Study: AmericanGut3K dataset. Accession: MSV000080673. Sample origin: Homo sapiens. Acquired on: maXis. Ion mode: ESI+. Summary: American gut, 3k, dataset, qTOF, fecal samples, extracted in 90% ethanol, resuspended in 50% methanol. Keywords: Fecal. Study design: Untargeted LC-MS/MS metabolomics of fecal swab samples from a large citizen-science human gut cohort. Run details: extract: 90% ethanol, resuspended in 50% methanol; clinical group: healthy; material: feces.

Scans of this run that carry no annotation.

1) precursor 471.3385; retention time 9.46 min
'471.333': 100
'277.834': 12
'104.992': 11
'423.294': 10
'469.309': 10
'361.800': 8
'324.832': 8
'89.060': 6
'356.299': 6
'468.288': 6

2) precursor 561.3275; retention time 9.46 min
'124.085': 100
'561.325': 84
'559.381': 62
'310.310': 45
'282.279': 26
'559.518': 16
'125.090': 10
'281.294': 8
'98.983': 8
'228.230': 5

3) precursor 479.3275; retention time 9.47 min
'98.983': 100
'479.325': 42
'435.353': 22
'436.363': 16
'116.993': 13
'267.169': 13
'100.986': 11
'311.130': 7
'268.172': 7
'477.414': 6

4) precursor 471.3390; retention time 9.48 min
'104.991': 100
'109.099': 43
'240.120': 40
'468.425': 34
'469.210': 34
'469.536': 29
'173.016': 28
'187.029': 28
'240.148': 28
'340.035': 27

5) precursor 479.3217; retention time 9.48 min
'98.983': 100
'479.322': 43
'267.171': 14
'435.359': 13
'116.993': 10
'268.171': 6

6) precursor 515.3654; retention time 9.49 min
'512.505': 100
'95.085': 72
'283.256': 69
'284.302': 66
'491.704': 62
'494.498': 58
'206.914': 52
'344.989': 48
'431.240': 46
'274.270': 43

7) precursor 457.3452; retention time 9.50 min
'457.343': 100
'82.946': 3
'289.148': 3
'135.112': 2
'247.203': 2
'453.257': 2
'283.232': 2
'290.157': 2
'188.029': 2
'353.312': 2

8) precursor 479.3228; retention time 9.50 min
'98.983': 100
'479.322': 54
'267.173': 15
'435.364': 13
'116.996': 12
'436.361': 10
'124.936': 6
'431.362': 4

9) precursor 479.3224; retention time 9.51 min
'98.983': 100
'479.322': 55
'267.172': 16
'435.362': 12
'436.358': 7

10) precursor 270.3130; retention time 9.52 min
'270.313': 100
'141.162': 10
'181.085': 7
'127.075': 6
'201.008': 6

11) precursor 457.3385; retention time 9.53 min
'457.341': 100
'98.983': 6
'383.188': 4
'455.338': 4
'89.060': 3
'455.019': 3
'398.991': 3
'135.114': 3
'369.232': 3
'389.723': 2

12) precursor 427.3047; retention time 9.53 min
'427.306': 100
'165.088': 12
'205.116': 9
'425.302': 7
'191.067': 6
'207.123': 6
'285.223': 5
'163.110': 5
'303.224': 5
'95.083': 5

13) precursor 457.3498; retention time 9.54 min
'173.013': 100
'98.990': 94
'301.326': 91
'273.184': 88
'455.325': 88
'115.070': 81
'358.741': 78
'455.360': 72
'205.053': 69
'362.917': 69

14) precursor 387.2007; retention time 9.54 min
'387.198': 100
'385.250': 40
'341.188': 13
'133.033': 8
'283.154': 6
'223.064': 6
'225.051': 5
'361.868': 5
'120.035': 5
'80.947': 5

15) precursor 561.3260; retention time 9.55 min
'561.325': 100
'559.382': 86
'124.085': 72
'282.278': 43
'310.310': 38
'559.519': 23
'98.985': 20
'264.263': 17
'204.162': 13
'125.093': 10

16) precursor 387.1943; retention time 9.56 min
'387.199': 100
'385.247': 23
'304.314': 9
'341.196': 9
'385.351': 8
'253.212': 8
'197.074': 6
'169.157': 5
'385.291': 5
'295.217': 5

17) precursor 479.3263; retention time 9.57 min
'98.983': 100
'435.355': 31
'267.173': 18
'436.362': 7
'124.931': 7
'116.992': 7
'311.142': 6
'460.770': 5

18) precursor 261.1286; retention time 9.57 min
'261.129': 100
'199.433': 17
'246.035': 11

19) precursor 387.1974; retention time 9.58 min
'387.201': 100
'341.192': 34
'385.265': 18
'385.291': 17
'202.176': 8
'198.883': 8
'158.878': 8
'165.161': 8
'179.101': 7
'123.042': 7

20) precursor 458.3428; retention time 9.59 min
'458.348': 100
'351.286': 24
'283.116': 24
'455.328': 23
'429.362': 18
'222.119': 17
'350.035': 16
'406.227': 16
'456.347': 16
'123.052': 15

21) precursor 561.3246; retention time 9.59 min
'561.327': 100
'559.386': 59
'124.084': 43
'559.520': 29
'282.284': 23
'515.312': 23
'310.309': 16
'98.983': 10
'479.319': 9
'559.476': 9

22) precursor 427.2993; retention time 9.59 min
'165.087': 100
'163.108': 61
'137.098': 56
'249.232': 48
'336.358': 44
'117.092': 37
'258.117': 37
'203.127': 35
'308.177': 35
'164.067': 34

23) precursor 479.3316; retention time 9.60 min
'98.983': 100
'435.359': 22
'124.937': 9
'311.136': 9
'267.172': 7
'436.362': 6
'477.283': 4
'116.992': 4
'256.260': 4

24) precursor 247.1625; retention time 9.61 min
'124.085': 100
'247.164': 11
'125.089': 10
'148.087': 6
'80.949': 5
'220.082': 5
'149.080': 4
'135.079': 4
'189.114': 4

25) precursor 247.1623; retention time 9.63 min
'124.086': 100
'247.164': 22
'206.138': 15
'165.119': 6
'148.085': 6
'125.084': 5

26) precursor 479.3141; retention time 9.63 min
'98.983': 100
'435.350': 14
'124.938': 9
'267.172': 9
'116.993': 8
'311.139': 7
'436.360': 4

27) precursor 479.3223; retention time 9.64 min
'479.324': 100
'98.983': 77
'267.169': 12
'116.993': 8
'435.368': 5
'311.138': 4
'100.989': 3

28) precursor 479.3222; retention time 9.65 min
'479.326': 100
'98.983': 86
'267.174': 13
'435.357': 8
'116.996': 7
'436.366': 6
'312.130': 4
'124.938': 4
'285.181': 4
'268.174': 4

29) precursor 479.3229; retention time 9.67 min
'479.323': 100
'98.984': 86
'267.173': 15
'124.938': 6
'116.992': 6
'311.130': 6
'436.359': 5
'100.983': 4
'435.362': 4
'477.258': 4

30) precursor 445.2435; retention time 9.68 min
'445.238': 100
'443.335': 36
'399.235': 10
'400.245': 10
'443.285': 10
'297.281': 7
'177.167': 7
'181.099': 6
'165.072': 5
'300.168': 5

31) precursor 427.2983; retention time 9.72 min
'189.088': 100
'134.085': 65
'167.070': 65
'181.091': 65
'80.948': 63
'178.062': 59
'217.160': 59
'357.150': 59
'83.086': 52
'311.293': 52

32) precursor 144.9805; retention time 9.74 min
'121.965': 100
'144.982': 29
'131.960': 21

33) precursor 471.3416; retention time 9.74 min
'425.406': 100
'203.108': 89
'469.276': 86
'367.203': 78
'98.983': 76
'268.972': 76
'405.472': 76
'186.155': 68
'468.342': 68
'413.163': 65

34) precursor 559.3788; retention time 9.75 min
'559.378': 100
'124.087': 54
'557.370': 35
'548.426': 14
'218.007': 13
'149.092': 11
'87.042': 10
'158.961': 9
'303.213': 9
'511.352': 9

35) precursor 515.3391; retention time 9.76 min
'256.261': 100
'446.290': 66
'477.185': 64
'299.276': 57
'321.131': 53
'364.174': 53
'471.309': 53
'479.228': 53
'489.815': 53
'284.262': 51

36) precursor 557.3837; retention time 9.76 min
'87.041': 100
'124.087': 64
'555.432': 60
'137.059': 46
'457.274': 39
'422.258': 35
'175.125': 34
'554.440': 34
'80.925': 33
'555.384': 33

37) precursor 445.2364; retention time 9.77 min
'445.239': 100
'443.331': 20
'399.234': 20
'443.269': 7
'385.279': 7
'233.177': 6
'399.275': 6
'80.943': 6
'275.084': 5
'221.117': 5

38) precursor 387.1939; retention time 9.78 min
'387.198': 100
'385.258': 29
'341.194': 22
'385.349': 6
'345.064': 6
'246.048': 6
'342.193': 6
'87.044': 5
'371.228': 5
'341.296': 5

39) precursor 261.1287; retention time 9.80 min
'261.130': 100
'175.140': 12

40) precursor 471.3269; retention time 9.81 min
'471.327': 100
'242.273': 4
'205.990': 4
'336.298': 4
'149.057': 4
'304.969': 4
'283.176': 4
'273.051': 3
'426.332': 3
'452.989': 3

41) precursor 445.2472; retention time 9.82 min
'443.338': 100
'399.240': 69
'443.298': 51
'182.072': 43
'134.028': 30
'273.073': 23
'369.274': 23
'87.036': 22
'105.043': 22
'183.059': 21

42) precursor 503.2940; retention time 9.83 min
'457.269': 100
'395.461': 45
'189.164': 37
'437.184': 37
'80.947': 36
'198.081': 36
'399.236': 35
'217.107': 32
'501.321': 32
'501.366': 32

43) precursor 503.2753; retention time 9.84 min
'457.269': 100
'501.339': 93
'338.172': 50
'477.850': 46
'198.085': 43
'486.302': 43
'389.014': 41
'501.393': 40
'180.113': 37
'458.342': 36

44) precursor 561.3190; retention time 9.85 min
'559.382': 100
'561.319': 79
'559.513': 22
'310.310': 15
'479.326': 11
'515.309': 11
'558.447': 7
'125.080': 6
'557.175': 6
'323.128': 6

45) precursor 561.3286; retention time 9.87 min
'561.329': 100
'559.380': 50
'515.319': 12
'559.484': 7
'559.523': 7
'299.305': 7
'479.323': 7
'281.299': 7
'310.313': 6
'124.082': 6

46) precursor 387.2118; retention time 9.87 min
'385.253': 100
'385.287': 90
'341.187': 39
'218.049': 33
'316.927': 32
'215.114': 26
'287.327': 25
'80.945': 24
'371.224': 21
'283.148': 20

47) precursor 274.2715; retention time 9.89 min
'274.274': 100
'95.072': 11
'149.108': 9
'272.293': 8
'230.019': 8
'130.127': 6

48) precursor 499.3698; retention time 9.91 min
'499.367': 100
'457.346': 50
'458.341': 36
'133.024': 28
'87.044': 23
'457.276': 21
'496.292': 17
'203.128': 17
'145.085': 16
'497.292': 16

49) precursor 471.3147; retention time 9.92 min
'468.347': 100
'311.180': 90
'423.381': 68
'338.160': 66
'239.124': 61
'227.081': 59
'305.207': 59
'199.123': 54
'468.985': 54
'427.117': 51

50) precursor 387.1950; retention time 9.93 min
'387.198': 100
'385.255': 43
'341.199': 10
'82.939': 6
'186.139': 6
'355.070': 5
'193.792': 5
'385.298': 5
'119.084': 5
'217.924': 4

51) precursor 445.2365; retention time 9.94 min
'445.239': 100
'443.330': 23
'443.302': 20
'399.234': 11
'356.166': 9
'226.952': 7
'399.170': 7
'165.090': 6
'119.081': 5
'232.092': 5

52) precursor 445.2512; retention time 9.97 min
'443.285': 100
'443.336': 86
'400.244': 50
'399.233': 46
'267.808': 31
'216.926': 27
'342.199': 21
'443.430': 20
'443.476': 20
'206.895': 18

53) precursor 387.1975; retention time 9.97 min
'387.199': 100
'385.263': 22
'341.195': 10
'216.922': 6
'384.142': 6
'197.778': 6
'339.342': 6
'325.029': 6
'325.341': 5
'249.178': 4

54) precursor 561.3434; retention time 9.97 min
'559.382': 100
'515.331': 28
'559.523': 25
'559.488': 16
'310.317': 12
'231.128': 10
'282.299': 10
'242.847': 10
'479.328': 9
'507.363': 9

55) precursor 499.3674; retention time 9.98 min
'457.345': 100
'496.581': 23
'87.046': 19
'458.340': 18
'243.017': 17
'299.164': 16
'157.122': 16
'496.517': 15
'267.171': 15
'82.945': 14

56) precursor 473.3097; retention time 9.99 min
'471.333': 100
'473.312': 70
'98.982': 11
'350.405': 10
'303.107': 8
'261.148': 8
'425.257': 6
'470.290': 6
'304.979': 6
'290.299': 6

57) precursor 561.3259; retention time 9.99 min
'561.324': 100
'559.379': 81
'559.520': 20
'515.319': 12
'124.084': 10
'479.323': 8
'559.470': 7
'310.308': 7
'126.063': 6
'559.599': 6

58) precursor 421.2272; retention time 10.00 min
'421.231': 100
'321.141': 16
'419.269': 9
'221.056': 8
'146.984': 7
'322.164': 5
'284.339': 5
'351.217': 4
'120.939': 4
'418.983': 4

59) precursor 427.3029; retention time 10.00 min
'427.302': 100
'425.453': 23
'147.002': 9
'158.967': 8
'190.894': 8
'85.100': 8
'197.009': 7
'300.993': 7
'425.353': 6
'139.074': 6

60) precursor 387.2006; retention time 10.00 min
'387.199': 100
'385.288': 18
'385.255': 9
'341.198': 7
'383.965': 6
'246.927': 4
'310.305': 3
'348.988': 3
'283.152': 3

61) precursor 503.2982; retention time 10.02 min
'501.329': 100
'457.277': 93
'501.375': 64
'399.232': 49
'380.294': 37
'460.228': 37
'189.114': 33
'256.188': 32
'216.098': 31
'501.247': 31

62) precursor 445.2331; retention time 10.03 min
'445.240': 100
'443.334': 18
'443.301': 17
'399.272': 11
'399.230': 9
'400.237': 8
'443.259': 6
'341.191': 5
'274.100': 4
'443.205': 4

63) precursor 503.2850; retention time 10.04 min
'503.281': 100
'501.366': 11
'457.273': 10
'500.369': 9
'201.105': 5
'237.048': 5
'145.087': 4
'367.206': 4
'432.934': 4
'319.133': 4

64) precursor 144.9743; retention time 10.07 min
'121.963': 100
'131.961': 31
'122.969': 9
'80.942': 9
'121.923': 6
'103.952': 4

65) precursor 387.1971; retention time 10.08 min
'387.200': 100
'385.255': 28
'385.295': 19
'341.189': 16
'342.198': 7
'260.715': 5
'304.987': 5
'342.743': 5
'253.149': 4
'371.236': 4

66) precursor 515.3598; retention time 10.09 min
'515.354': 100
'512.376': 7
'512.498': 7
'488.326': 6
'117.093': 5
'495.400': 5
'513.364': 5
'192.198': 4
'375.855': 4
'457.338': 4

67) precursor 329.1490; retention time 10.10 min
'327.216': 100
'283.150': 96
'158.960': 76
'191.898': 72
'82.945': 70
'327.175': 63
'255.173': 54
'187.222': 52
'327.248': 50
'268.968': 41

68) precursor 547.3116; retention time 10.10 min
'479.323': 100
'480.325': 21
'547.317': 19
'542.632': 13
'124.936': 9
'401.108': 9
'543.523': 9
'545.425': 9
'386.863': 7
'545.377': 7

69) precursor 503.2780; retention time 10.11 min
'503.284': 100
'501.374': 11
'457.274': 10
'273.145': 7
'437.186': 7
'399.237': 5
'165.166': 5
'500.384': 5
'357.183': 4
'433.209': 4

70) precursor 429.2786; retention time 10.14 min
'427.300': 100
'215.140': 11
'135.110': 8
'190.904': 8
'147.003': 7
'226.945': 7
'205.115': 7
'216.116': 6
'389.002': 6
'413.232': 6

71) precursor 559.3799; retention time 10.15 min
'559.378': 100
'515.319': 19
'124.086': 9
'516.321': 9
'87.043': 8
'557.360': 6
'557.291': 6
'158.963': 5
'491.021': 5
'555.488': 5

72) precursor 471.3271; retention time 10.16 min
'471.324': 100
'428.992': 7
'334.117': 6
'90.975': 5
'468.266': 5
'313.003': 5
'469.372': 4
'387.168': 4
'468.789': 4
'230.997': 4

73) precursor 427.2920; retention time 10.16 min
'165.092': 100
'90.974': 69
'425.232': 34
'115.073': 33
'189.085': 32
'310.236': 29
'411.124': 27
'204.057': 26
'425.201': 25
'156.116': 23

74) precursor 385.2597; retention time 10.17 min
'383.277': 100
'385.259': 51
'341.189': 18
'216.915': 13
'295.190': 13
'327.217': 12
'323.138': 12
'217.083': 11
'133.088': 10
'90.976': 10

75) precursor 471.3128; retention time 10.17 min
'469.384': 100
'147.118': 63
'469.335': 56
'283.195': 52
'468.504': 48
'90.975': 46
'140.897': 44
'422.990': 43
'467.352': 41
'386.976': 37

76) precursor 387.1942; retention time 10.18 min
'387.199': 100
'341.195': 25
'385.257': 22
'385.301': 9
'80.946': 7
'216.912': 6
'316.968': 6
'321.132': 4
'259.099': 4
'385.217': 4

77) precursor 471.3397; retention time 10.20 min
'468.251': 100
'469.322': 72
'275.067': 51
'242.994': 42
'301.002': 39
'129.074': 37
'274.119': 34
'468.797': 34
'425.284': 33
'228.201': 32

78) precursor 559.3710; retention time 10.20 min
'515.325': 100
'457.276': 71
'557.369': 49
'556.387': 47
'557.491': 44
'216.929': 42
'347.104': 42
'111.118': 40
'513.453': 38
'283.168': 34

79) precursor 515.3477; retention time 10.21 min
'515.354': 100
'513.383': 45
'513.501': 12
'311.299': 10
'287.889': 8
'234.973': 8
'90.978': 7
'311.081': 7
'128.982': 7
'428.292': 7

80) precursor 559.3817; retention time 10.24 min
'559.377': 100
'515.316': 14
'89.059': 7
'203.130': 7
'87.040': 6
'401.233': 5
'479.344': 5
'556.371': 5
'421.228': 4
'557.384': 4

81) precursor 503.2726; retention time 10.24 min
'503.280': 100
'501.384': 9
'399.234': 9
'501.301': 8
'140.973': 7
'457.255': 6
'371.168': 5
'400.256': 5
'139.069': 4
'170.961': 4

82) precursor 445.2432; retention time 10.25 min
'445.241': 100
'443.332': 21
'80.947': 13
'399.230': 9
'231.054': 5
'342.195': 5
'90.979': 5
'276.950': 5
'319.001': 4
'289.936': 4

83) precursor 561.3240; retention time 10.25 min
'561.326': 100
'559.383': 76
'559.517': 22
'282.280': 12
'515.316': 8
'518.323': 7
'516.329': 7
'479.321': 6
'556.950': 6
'555.182': 5

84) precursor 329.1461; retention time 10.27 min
'90.975': 100
'283.156': 91
'132.987': 73
'260.958': 70
'288.907': 68
'326.377': 61
'327.196': 57
'263.890': 50
'310.311': 48
'327.051': 48

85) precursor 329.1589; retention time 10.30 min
'329.158': 100
'261.147': 15
'327.395': 14
'120.091': 10
'91.979': 8
'239.999': 7
'250.218': 7
'90.976': 6
'327.246': 6
'272.970': 6

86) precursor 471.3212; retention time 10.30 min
'471.325': 100
'80.948': 11
'306.133': 8
'468.342': 6
'311.163': 6
'90.977': 5
'404.985': 5
'172.976': 5
'253.103': 5
'468.267': 5

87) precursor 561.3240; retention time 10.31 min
'559.385': 100
'561.324': 66
'559.513': 54
'457.278': 10
'155.030': 8
'226.952': 8
'480.313': 8
'282.279': 7
'542.844': 6
'207.147': 5

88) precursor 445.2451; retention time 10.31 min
'445.240': 100
'443.293': 12
'443.322': 11
'341.188': 11
'399.234': 8
'306.899': 5
'80.946': 4
'258.183': 3
'419.990': 3
'443.020': 3

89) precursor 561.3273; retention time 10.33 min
'559.378': 100
'561.326': 89
'559.518': 41
'558.378': 12
'559.430': 11
'558.959': 9
'515.326': 8
'516.330': 7
'399.229': 7
'395.974': 6

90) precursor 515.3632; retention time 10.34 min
'513.387': 100
'427.265': 72
'283.274': 71
'284.269': 60
'80.946': 51
'176.959': 49
'469.312': 49
'513.335': 46
'353.225': 34
'325.812': 31

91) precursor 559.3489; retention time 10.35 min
'87.041': 100
'515.334': 79
'556.384': 71
'203.128': 57
'557.382': 56
'557.005': 55
'216.174': 48
'536.367': 39
'556.879': 38
'476.972': 33

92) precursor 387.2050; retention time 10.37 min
'385.256': 100
'341.192': 82
'385.304': 42
'339.344': 21
'283.158': 18
'329.151': 18
'383.710': 15
'385.204': 14
'90.973': 13
'359.209': 13

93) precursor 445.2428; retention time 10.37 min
'445.239': 100
'443.335': 22
'400.233': 9
'443.290': 9
'165.094': 7
'399.231': 7
'390.211': 6
'153.086': 5
'341.192': 5
'365.179': 5

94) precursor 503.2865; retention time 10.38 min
'503.281': 100
'457.277': 17
'437.193': 13
'501.354': 13
'280.933': 7
'168.072': 6
'367.261': 6
'409.098': 6
'435.210': 5
'437.149': 4

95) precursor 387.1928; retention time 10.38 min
'385.257': 100
'341.190': 45
'339.208': 37
'283.146': 33
'156.947': 28
'233.145': 27
'385.123': 26
'343.021': 25
'371.226': 25
'342.194': 18

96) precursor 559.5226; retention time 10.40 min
'559.520': 100
'556.367': 24
'557.364': 20
'515.316': 16
'87.041': 15
'124.086': 10
'216.923': 10
'471.706': 8
'516.188': 7
'226.950': 7

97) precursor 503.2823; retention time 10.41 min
'503.280': 100
'458.295': 12
'460.931': 9
'501.335': 8
'457.263': 4
'316.915': 4
'358.189': 4
'176.140': 3
'500.966': 3
'484.450': 3

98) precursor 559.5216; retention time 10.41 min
'559.518': 100
'515.315': 14
'87.043': 13
'258.275': 11
'549.790': 11
'158.960': 10
'556.374': 9
'284.148': 8
'557.403': 8
'99.081': 8

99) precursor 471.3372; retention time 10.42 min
'401.005': 100
'469.302': 69
'404.964': 63
'81.069': 59
'383.666': 59
'337.232': 51
'353.169': 49
'412.932': 47
'469.237': 44
'133.082': 41

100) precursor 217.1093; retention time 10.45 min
'80.946': 100

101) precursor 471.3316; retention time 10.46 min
'471.325': 100
'175.105': 7
'300.911': 6
'126.104': 6
'265.055': 5
'468.423': 5
'400.999': 5
'344.903': 4
'468.262': 4
'469.387': 4

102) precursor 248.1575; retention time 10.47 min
'124.085': 100
'148.084': 11
'206.140': 8
'125.091': 7
'80.945': 6
'165.111': 4
'207.133': 4

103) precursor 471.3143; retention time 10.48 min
'468.536': 100
'334.807': 67
'224.106': 59
'451.371': 50
'469.393': 46
'170.968': 44
'176.017': 44
'289.148': 44
'468.996': 44
'469.209': 43

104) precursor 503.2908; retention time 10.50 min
'503.284': 100
'501.323': 11
'457.271': 10
'501.379': 10
'158.963': 6
'305.989': 5
'379.955': 5
'334.962': 4
'436.968': 4
'333.114': 4

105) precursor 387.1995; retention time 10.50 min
'387.199': 100
'385.295': 23
'341.192': 17
'385.259': 13
'135.007': 9
'334.984': 7
'191.033': 7
'330.184': 6
'342.195': 6
'82.023': 5

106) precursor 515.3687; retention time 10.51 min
'513.376': 100
'180.114': 81
'512.545': 81
'513.529': 73
'283.247': 70
'513.286': 70
'281.169': 68
'445.248': 65
'370.216': 62
'478.837': 62

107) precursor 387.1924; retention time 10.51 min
'385.263': 100
'250.178': 17
'222.973': 15
'345.010': 15
'289.149': 14
'250.983': 13
'385.162': 13
'341.194': 12
'224.052': 11
